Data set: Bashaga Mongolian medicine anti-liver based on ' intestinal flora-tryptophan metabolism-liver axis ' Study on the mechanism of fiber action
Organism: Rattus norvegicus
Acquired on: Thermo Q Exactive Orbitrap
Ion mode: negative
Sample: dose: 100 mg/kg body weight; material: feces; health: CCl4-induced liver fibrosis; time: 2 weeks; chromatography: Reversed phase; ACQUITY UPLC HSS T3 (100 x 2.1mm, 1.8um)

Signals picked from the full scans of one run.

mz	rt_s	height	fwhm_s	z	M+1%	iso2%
590.450	643	8.2e4	13	-	-	-
274.885	643	6.4e4	43	-	-	-
342.872	643	5.1e4	17	-	-	-
966.576	643	4.8e4	13	1	45	-
535.273	643	4.2e4	13	-	-	-
354.301	646	3.8e5	9	-	-	-
284.841	646	1.7e5	52	-	-	-
217.853	646	1.4e5	54	-	-	-
265.950	646	1.4e5	62	-	-	-
370.944	646	1.2e5	62	-	-	-
454.226	646	1.2e5	11	-	-	-
534.358	646	1.1e5	13	-	-	-
778.566	646	8.5e4	11	1	68	-
174.001	646	5.0e4	28	-	-	-
159.985	646	3.9e4	15	-	-	-
280.975	646	3.5e4	66	-	-	-
310.841	646	3.3e4	24	-	-	-
435.905	646	3.0e4	26	-	-	-
429.194	648	1.4e5	13	-	-	-
333.938	648	1.2e5	75	-	-	-
355.321	648	1.1e5	17	1	35	-
193.086	648	1.0e5	99	-	-	-
353.230	648	6.4e4	6	-	-	-
352.285	650	2.6e5	15	1	16	-
488.135	650	1.5e5	11	1	28	-
612.331	650	1.2e5	11	1	28	-
401.163	650	9.9e4	11	-	-	-
699.319	650	9.3e4	9	-	-	-
475.342	650	8.9e4	9	-	-	-
519.072	650	7.8e4	13	-	-	-
511.273	650	7.7e4	21	-	-	-
238.835	650	5.3e4	11	-	-	-
230.900	650	4.9e4	24	-	-	-
795.555	650	4.5e4	13	-	-	-
517.075	650	3.9e4	15	-	-	-
389.306	652	1.4e5	11	-	-	-
136.862	652	6.7e4	13	-	-	-
270.778	652	3.5e4	30	-	-	-
563.267	652	3.3e4	9	-	-	-
392.316	654	3.0e5	6	-	-	-
461.363	654	2.3e5	15	1	40	-
142.928	654	2.2e5	41	-	-	-
461.327	654	1.3e5	11	-	-	-
221.081	654	1.2e5	133	-	-	-
115.916	654	1.1e5	30	-	-	-
134.864	654	1.0e5	13	-	-	-
377.273	654	7.4e4	11	-	-	-
513.288	654	6.9e4	11	-	-	-
185.968	654	6.2e4	37	-	-	-
541.319	654	5.1e4	17	-	-	-
157.970	654	5.0e4	62	-	-	-
191.107	654	4.8e4	17	-	-	-
445.332	654	4.6e4	17	-	-	-
213.015	654	4.2e4	30	-	-	-
102.936	654	3.9e4	47	-	-	-
339.148	656	3.8e5	7	1	16	-
195.997	656	2.9e5	62	-	-	-
360.116	656	1.5e5	13	-	-	-
194.905	656	1.2e5	64	-	-	-
555.277	656	1.0e5	6	-	-	-
363.987	656	9.0e4	37	-	-	-
447.347	656	6.0e4	9	-	-	-
715.463	656	5.3e4	9	-	-	-
455.316	658	4.4e5	9	-	-	-
553.320	658	2.3e5	15	1	42	-
310.239	658	2.1e5	9	-	-	-
119.946	658	1.8e5	96	-	-	-
381.337	658	1.8e5	17	1	31	-
160.934	658	1.2e5	22	-	-	-
176.842	658	1.1e5	34	-	-	-
431.192	658	9.1e4	19	-	-	-
479.359	658	8.2e4	9	-	-	-
346.997	658	7.9e4	17	-	-	-
149.009	658	6.0e4	22	-	-	-
147.962	658	5.1e4	15	-	-	-
331.972	658	4.4e4	30	-	-	-
385.168	658	4.4e4	15	-	-	-
117.018	658	4.1e4	64	-	-	-
348.962	658	3.9e4	28	-	-	-
153.004	658	3.8e4	26	-	-	-
398.132	661	4.0e5	9	1	30	-
248.960	661	2.5e5	60	-	-	-
316.948	661	1.9e5	21	-	-	-
115.915	661	1.8e5	19	-	-	-
285.967	661	1.7e5	17	-	-	-
328.052	661	1.6e5	11	-	-	-
301.033	661	1.6e5	17	-	-	-
663.357	661	1.5e5	19	1	42	-
353.954	661	1.3e5	45	-	-	-
180.972	661	1.1e5	69	-	-	-
166.022	661	1.0e5	17	-	-	-
137.009	661	9.4e4	13	-	-	-
408.161	661	9.0e4	6	-	-	-
384.935	661	9.0e4	13	-	-	-
263.985	661	9.0e4	17	-	-	-
197.962	661	8.9e4	56	-	-	-
424.155	661	8.6e4	6	-	-	-
547.070	661	8.5e4	15	-	-	-
178.839	661	7.4e4	24	-	-	-
273.038	661	6.6e4	13	-	-	-
533.292	661	6.4e4	30	-	-	-
421.941	661	6.2e4	9	-	-	-
238.931	661	2.8e4	28	-	-	-
602.240	663	2.3e5	9	1	34	-
566.354	663	2.1e5	13	-	-	-
395.153	663	1.9e5	6	-	-	-
439.246	663	1.6e5	32	-	-	-
329.028	663	1.5e5	13	-	-	-
116.931	663	1.4e5	73	-	-	-
356.047	663	1.2e5	22	-	-	-
521.382	663	1.1e5	22	-	-	-
411.221	663	1.1e5	11	-	-	-
180.839	663	9.6e4	15	-	-	-
471.347	663	9.4e4	11	-	-	-
609.472	663	8.1e4	11	-	-	-
511.308	663	7.7e4	15	-	-	-
216.944	663	7.7e4	11	-	-	-
145.926	663	7.6e4	92	-	-	-
180.999	663	6.7e4	13	-	-	-
136.025	663	6.5e4	15	-	-	-
627.411	663	6.3e4	13	-	-	-
671.437	663	3.5e4	15	-	-	-
188.949	663	3.5e4	26	-	-	-
583.385	663	3.5e4	15	-	-	-
331.025	663	3.4e4	13	-	-	-
481.260	663	3.2e4	17	-	-	-
575.267	665	2.9e5	9	-	-	-
576.270	665	1.8e5	7	-	-	-
499.308	665	1.4e5	13	-	-	-
473.363	665	1.3e5	9	-	-	-
573.289	665	1.0e5	9	-	-	-
383.316	665	8.3e4	11	-	-	-
418.915	665	5.5e4	26	-	-	-
102.955	665	4.6e4	34	-	-	-
543.332	667	8.9e4	13	-	-	-
376.853	667	4.6e4	66	-	-	-
218.852	667	4.1e4	24	-	-	-
405.231	667	3.9e4	13	-	-	-
354.301	669	4.4e5	11	-	-	-
433.332	669	3.5e5	6	-	-	-
150.888	669	1.3e5	24	-	-	-
463.379	669	1.3e5	9	-	-	-
441.267	669	1.3e5	19	1	39	-
454.226	669	1.1e5	13	-	-	-
251.092	669	4.4e4	24	-	-	-
524.359	669	4.0e4	9	-	-	-
285.841	669	3.8e4	32	-	-	-
299.259	671	3.7e5	9	-	-	-
505.374	671	2.9e5	6	-	-	-
227.906	671	5.6e4	41	-	-	-
302.957	671	5.1e4	11	-	-	-
214.953	671	4.2e4	24	-	-	-
503.893	671	3.7e4	13	-	-	-
417.337	673	5.0e5	17	-	-	-
365.236	673	1.2e5	23	-	-	-
295.922	673	6.6e4	26	-	-	-
214.859	673	6.3e4	11	-	-	-
340.899	673	5.5e4	13	-	-	-
199.911	673	5.2e4	13	-	-	-
134.921	673	5.0e4	17	-	-	-
619.456	673	3.6e4	15	-	-	-
116.961	673	2.8e4	15	-	-	-
146.921	676	1.8e5	43	-	-	-
137.023	676	1.7e5	112	-	-	-
521.293	676	1.7e5	23	1	38	-
461.363	676	1.6e5	21	1	35	-
412.288	676	1.0e5	13	-	-	-
350.928	676	1.0e5	51	-	-	-
495.315	676	9.3e4	23	-	-	-
363.987	676	9.3e4	15	-	-	-
310.841	676	9.2e4	34	-	-	-
437.236	676	9.1e4	11	-	-	-
121.943	676	8.8e4	21	-	-	-
438.931	676	4.4e4	24	-	-	-
222.001	676	4.4e4	13	-	-	-
115.927	676	3.7e4	32	-	-	-
591.462	678	3.2e5	26	1	45	-
549.364	678	2.9e5	9	-	-	-
429.173	678	2.3e5	9	-	-	-
566.354	678	2.1e5	6	-	-	-
367.918	678	7.8e4	38	-	-	-
387.934	678	6.7e4	34	-	-	-
435.905	678	6.0e4	19	-	-	-
220.846	678	5.9e4	23	-	-	-
613.443	678	4.6e4	32	-	-	-
144.928	678	4.3e4	23	-	-	-
367.157	678	4.1e4	9	-	-	-
359.863	678	4.0e4	11	-	-	-
313.238	680	4.2e5	9	-	-	-
271.228	680	7.9e4	9	-	-	-
493.293	680	6.5e4	43	-	-	-
282.940	680	5.6e4	26	-	-	-
130.040	680	4.9e4	15	-	-	-
352.905	680	3.9e4	15	-	-	-
174.001	680	3.7e4	32	-	-	-
567.462	682	3.7e5	6	-	-	-
405.173	682	2.2e5	11	1	29	-
202.905	682	1.1e5	90	-	-	-
223.840	682	7.8e4	34	-	-	-
238.835	682	5.7e4	23	-	-	-
626.792	682	4.9e4	26	-	-	-
760.517	682	4.4e4	41	-	-	-
222.840	684	3.3e5	34	-	-	-
402.301	684	3.2e5	6	-	-	-
323.813	684	1.1e5	28	1	28	-
467.320	684	1.1e5	51	1	36	-
762.532	684	6.8e4	21	-	-	-
266.984	684	4.8e4	21	-	-	-
527.304	684	4.0e4	9	-	-	-
654.788	684	3.5e4	17	-	-	-
393.843	684	3.2e4	21	-	-	-
463.343	686	2.7e5	11	-	-	-
324.254	686	1.4e5	11	-	-	-
271.979	686	4.3e4	13	-	-	-
314.834	686	4.3e4	23	-	-	-
376.876	686	3.6e4	23	-	-	-
426.801	686	3.4e4	36	-	-	-
198.864	688	1.9e5	32	-	-	-
313.836	688	1.5e5	41	-	-	-
153.867	688	1.3e5	45	-	-	-
443.316	688	1.1e5	9	-	-	-
199.850	688	1.0e5	66	-	-	-
408.790	688	7.5e4	19	-	-	-
429.337	688	5.7e4	11	-	-	-
359.189	688	4.9e4	13	-	-	-
289.902	688	3.9e4	32	-	-	-
219.872	688	3.9e4	19	-	-	-
204.924	688	3.7e4	77	-	-	-
382.865	688	3.6e4	11	-	-	-
201.858	690	4.0e5	32	-	-	-
371.861	690	1.8e5	34	-	-	-
197.807	690	1.5e5	9	-	-	-
380.316	690	1.5e5	15	-	-	-
195.810	690	1.2e5	9	-	-	-
468.242	690	9.5e4	11	-	-	-
155.864	690	8.9e4	43	-	-	-
332.932	690	7.6e4	32	-	-	-
459.857	690	6.8e4	34	-	-	-
199.911	690	6.4e4	21	-	-	-
748.930	690	5.9e4	26	-	-	-
404.924	690	4.5e4	26	-	-	-
222.829	690	4.5e4	9	-	-	-
519.278	690	4.3e4	13	-	-	-
351.962	690	3.8e4	13	-	-	-
357.889	690	3.6e4	30	-	-	-
314.878	693	1.7e5	23	-	-	-
230.900	693	1.5e5	32	-	-	-
286.883	693	1.4e5	34	-	-	-
484.833	693	1.1e5	26	-	-	-
541.816	693	1.0e5	34	-	-	-
399.855	693	9.4e4	15	-	-	-
202.856	693	9.2e4	30	-	-	-
269.212	693	8.3e4	13	-	-	-
656.831	693	7.8e4	13	-	-	-
244.848	693	6.3e4	23	-	-	-
397.813	693	6.0e4	19	-	-	-
569.810	693	5.3e4	17	-	-	-
535.273	693	5.2e4	13	-	-	-
237.817	693	4.5e4	15	-	-	-
493.768	693	3.8e4	21	-	-	-
228.853	693	3.6e4	6	-	-	-
456.838	695	1.4e5	30	-	-	-
500.313	695	5.3e4	15	-	-	-
544.834	695	3.8e4	15	-	-	-
231.899	695	3.7e4	26	-	-	-
235.843	695	3.4e4	26	-	-	-
236.816	697	2.0e5	34	-	-	-
218.824	697	1.1e5	21	-	-	-
253.793	697	9.0e4	26	-	-	-
367.246	697	4.1e4	17	-	-	-
163.025	697	4.1e4	43	-	-	-
545.257	699	2.7e5	8	-	-	-
399.184	699	1.6e5	11	-	-	-
150.888	699	1.6e5	15	-	-	-
384.236	699	1.4e5	13	-	-	-
118.898	699	1.4e5	11	-	-	-
530.310	699	1.4e5	11	-	-	-
405.174	699	1.3e5	13	1	42	-
235.819	699	1.2e5	36	-	-	-
279.009	699	1.1e5	8	-	-	-
146.970	699	9.8e4	8	-	-	-
543.335	699	8.1e4	13	-	-	-
245.002	699	6.5e4	60	-	-	-
199.804	699	6.3e4	15	-	-	-
160.934	699	6.2e4	13	-	-	-
117.018	699	4.4e4	17	-	-	-
527.283	701	5.4e5	8	-	-	-
216.880	701	2.8e5	30	-	-	-
431.189	701	2.8e5	11	-	-	-
115.915	701	2.6e5	36	-	-	-
499.309	701	1.6e5	21	-	-	-
596.287	701	1.3e5	8	-	-	-
194.905	701	1.3e5	13	-	-	-
180.999	701	1.1e5	13	-	-	-
129.012	701	1.0e5	11	-	-	-
495.278	701	9.8e4	38	-	-	-
684.467	701	7.6e4	8	-	-	-
621.472	701	6.9e4	23	-	-	-
405.231	701	6.0e4	11	-	-	-
265.148	701	5.5e4	17	-	-	-
160.024	703	4.5e5	30	-	-	-
497.294	703	4.1e5	11	1	25	-
264.944	703	3.9e5	28	-	-	-
353.163	703	3.4e5	6	-	-	-
142.928	703	3.3e5	66	-	-	-
394.332	703	3.2e5	15	-	-	-
146.921	703	2.5e5	34	-	-	-
102.931	703	2.3e5	77	-	-	-
428.316	703	2.2e5	13	-	-	-
494.257	703	2.2e5	9	-	-	-
133.922	703	2.0e5	56	-	-	-
457.328	703	2.0e5	17	-	-	-
589.446	703	1.8e5	11	1	35	-
259.950	703	1.5e5	17	-	-	-
138.889	703	1.4e5	28	-	-	-
218.876	703	1.3e5	30	-	-	-
178.843	703	1.2e5	30	-	-	-
176.842	703	1.2e5	32	-	-	-
618.513	703	1.1e5	9	-	-	-
202.928	703	1.0e5	32	-	-	-
130.928	703	9.5e4	17	-	-	-
481.426	703	8.7e4	15	-	-	-
479.283	703	8.5e4	34	-	-	-
167.931	703	7.9e4	26	-	-	-
158.938	703	7.4e4	9	-	-	-
391.215	703	3.7e4	19	-	-	-
491.313	703	3.4e4	8	-	-	-
262.950	703	3.3e4	19	-	-	-
134.935	703	3.2e4	21	-	-	-
511.273	703	3.0e4	28	-	-	-
120.895	703	2.9e4	13	-	-	-
177.907	705	1.1e5	17	-	-	-
178.839	705	6.1e4	28	-	-	-
152.885	705	3.4e4	28	-	-	-
374.879	708	7.2e4	49	-	-	-
482.348	710	5.1e5	11	-	-	-
465.358	710	4.7e5	9	-	-	-
519.277	710	2.0e5	11	-	-	-
455.329	710	1.6e5	9	-	-	-
399.856	710	1.1e5	13	-	-	-
115.953	710	6.9e4	37	-	-	-
268.779	710	6.1e4	17	-	-	-
232.825	710	5.9e4	43	-	-	-
145.918	710	5.3e4	32	-	-	-
200.954	710	4.4e4	23	-	-	-
159.886	712	9.6e4	47	-	-	-
115.885	712	9.2e4	47	-	-	-
180.841	712	6.4e4	21	-	-	-
481.298	712	5.6e4	6	-	-	-
327.254	712	4.8e4	15	-	-	-
629.812	712	4.6e4	15	-	-	-
162.913	714	4.1e5	54	-	-	-
417.337	714	2.2e5	9	-	-	-
445.368	714	1.4e5	6	-	-	-
598.515	714	1.0e5	19	-	-	-
600.520	714	8.8e4	9	-	-	-
134.888	714	8.2e4	9	-	-	-
550.281	714	6.5e4	26	-	-	-
764.901	714	6.3e4	9	-	-	-
147.012	714	4.9e4	17	-	-	-
617.510	716	4.2e5	11	1	39	-
379.179	716	2.3e5	11	-	-	-
507.314	716	1.8e5	26	1	35	-
115.916	716	1.8e5	21	-	-	-
573.452	716	1.5e5	24	1	40	-
654.458	716	1.0e5	39	1	26	-
115.887	716	8.5e4	79	-	-	-
483.241	716	8.2e4	11	-	-	-
652.442	716	6.9e4	9	-	-	-
525.288	716	6.9e4	13	-	-	-
553.320	716	6.6e4	11	-	-	-
636.446	716	6.5e4	13	-	-	-
346.930	716	5.9e4	30	-	-	-
146.917	716	5.2e4	15	-	-	-
144.928	716	5.0e4	19	-	-	-
365.179	716	3.0e4	13	-	-	-
100.924	716	2.9e4	56	-	-	-
265.945	716	2.9e4	21	-	-	-
248.921	718	2.1e5	32	-	-	-
204.931	718	1.0e5	39	-	-	-
223.872	718	6.7e4	21	-	-	-
116.922	718	6.5e4	19	-	-	-
187.941	718	5.9e4	13	-	-	-
626.793	718	5.3e4	24	-	-	-
153.004	718	4.7e4	30	-	-	-
220.872	718	4.6e4	32	-	-	-
115.915	720	2.4e5	30	-	-	-
328.052	720	2.3e5	17	-	-	-
356.047	720	2.3e5	13	-	-	-
182.918	720	2.2e5	15	-	-	-
521.258	720	2.2e5	9	1	30	-
400.147	720	1.3e5	13	-	-	-
116.924	720	1.2e5	19	-	-	-
115.952	720	1.1e5	30	-	-	-
100.959	720	8.7e4	24	-	-	-
136.025	720	8.6e4	26	-	-	-
171.909	720	8.2e4	9	-	-	-
410.176	720	7.2e4	15	-	-	-
463.159	720	6.7e4	13	-	-	-
184.914	720	6.5e4	15	-	-	-
